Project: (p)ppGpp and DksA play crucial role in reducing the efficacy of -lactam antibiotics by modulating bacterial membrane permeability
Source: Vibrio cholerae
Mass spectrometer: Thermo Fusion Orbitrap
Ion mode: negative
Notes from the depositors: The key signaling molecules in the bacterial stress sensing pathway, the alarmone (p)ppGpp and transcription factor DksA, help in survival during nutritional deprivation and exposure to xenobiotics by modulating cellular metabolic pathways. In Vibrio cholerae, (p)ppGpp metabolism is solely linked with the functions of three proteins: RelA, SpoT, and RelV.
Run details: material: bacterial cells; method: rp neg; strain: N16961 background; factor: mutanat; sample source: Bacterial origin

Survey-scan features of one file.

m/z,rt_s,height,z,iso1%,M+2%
691.1043,231,6.6e3,-,-,-
466.5442,231,4.2e3,-,-,-
658.6671,233,2.6e4,-,-,-
461.9785,233,1.8e4,-,-,-
420.0387,233,1.4e4,-,-,-
471.0358,233,1.3e4,-,-,-
391.9385,233,1.1e4,-,-,-
357.1054,233,8.0e3,-,-,-
478.0578,233,6.9e3,-,-,-
573.1275,235,3.3e4,-,-,-
68.9955,235,6.6e3,-,-,-
602.1572,237,3.2e4,-,-,-
640.1348,237,3.2e4,-,-,-
380.0614,237,1.4e4,-,-,-
398.0536,237,1.3e4,-,-,-
351.0690,237,8.5e3,-,-,-
376.0665,238,3.1e4,-,-,-
448.9889,238,1.7e4,-,-,-
366.0458,238,1.6e4,-,-,-
486.0470,240,1.7e4,-,-,-
435.0495,240,1.5e4,-,-,-
376.0806,240,8.4e3,-,-,-
490.0637,240,5.3e3,-,-,-
603.6614,242,3.9e4,2,58,-
878.1756,242,3.1e4,1,32,-
164.8361,242,1.8e4,-,-,-
200.0565,242,1.8e4,-,-,-
900.1578,242,9.9e3,-,-,-
292.9090,242,6.7e3,-,-,-
221.9029,242,6.3e3,-,-,-
488.8288,242,5.2e3,-,-,-
261.8512,242,3.9e3,-,-,-
207.8367,244,3.0e4,-,-,-
252.9164,244,3.0e4,-,-,-
214.8800,244,2.8e4,-,-,-
217.8656,244,2.8e4,-,-,-
371.9012,244,2.5e4,-,-,-
90.9926,244,1.6e4,-,-,-
125.8730,244,1.5e4,-,-,-
535.6178,244,1.4e4,-,-,-
150.9828,244,1.3e4,-,-,-
465.0398,244,1.3e4,-,-,-
439.8885,244,9.1e3,-,-,-
231.8714,244,8.8e3,-,-,-
163.8973,244,8.5e3,-,-,-
142.0508,244,8.5e3,-,-,-
478.1139,244,7.6e3,-,-,-
277.8769,244,7.6e3,-,-,-
253.8270,244,6.9e3,-,-,-
237.9304,244,6.7e3,-,-,-
343.8937,244,6.0e3,-,-,-
185.8656,244,5.7e3,-,-,-
323.9005,244,5.1e3,-,-,-
224.9089,244,4.8e3,-,-,-
356.8308,244,4.7e3,-,-,-
449.5752,244,4.5e3,-,-,-
153.8685,244,4.5e3,-,-,-
418.9159,244,3.8e3,-,-,-
199.8869,244,3.7e3,-,-,-
241.0106,244,3.2e3,-,-,-
111.0086,244,3.0e3,-,-,-
205.8397,246,3.3e4,-,-,-
267.8481,246,3.0e4,-,-,-
192.9288,246,2.7e4,-,-,-
303.9137,246,2.3e4,-,-,-
275.8799,246,1.9e4,-,-,-
195.8108,246,1.7e4,-,-,-
236.9296,246,1.6e4,-,-,-
179.9362,246,1.4e4,-,-,-
348.8594,246,1.2e4,-,-,-
353.8962,246,1.2e4,-,-,-
197.8898,246,1.0e4,-,-,-
127.8701,246,8.9e3,-,-,-
289.8856,246,7.4e3,-,-,-
136.8628,246,6.9e3,-,-,-
163.8468,246,6.5e3,-,-,-
297.9008,246,6.3e3,-,-,-
242.8876,246,5.3e3,-,-,-
240.9028,246,4.9e3,-,-,-
158.8466,246,4.9e3,-,-,-
361.8724,246,4.9e3,-,-,-
271.8350,246,4.7e3,-,-,-
370.8864,246,4.5e3,-,-,-
375.8438,246,4.3e3,-,-,-
143.8650,246,4.1e3,-,-,-
211.9145,246,3.6e3,-,-,-
319.0653,247,3.6e4,-,-,-
662.2167,247,2.4e4,-,-,-
502.6318,247,1.4e4,-,-,-
279.8569,247,8.9e3,-,-,-
231.9436,247,8.2e3,-,-,-
269.8452,247,6.5e3,-,-,-
328.9039,247,6.1e3,-,-,-
258.8191,247,5.8e3,-,-,-
416.8470,247,5.6e3,-,-,-
320.9039,247,4.9e3,-,-,-
392.8685,247,4.8e3,-,-,-
424.8181,247,4.7e3,-,-,-
94.9948,247,4.6e3,-,-,-
262.9119,247,4.1e3,-,-,-
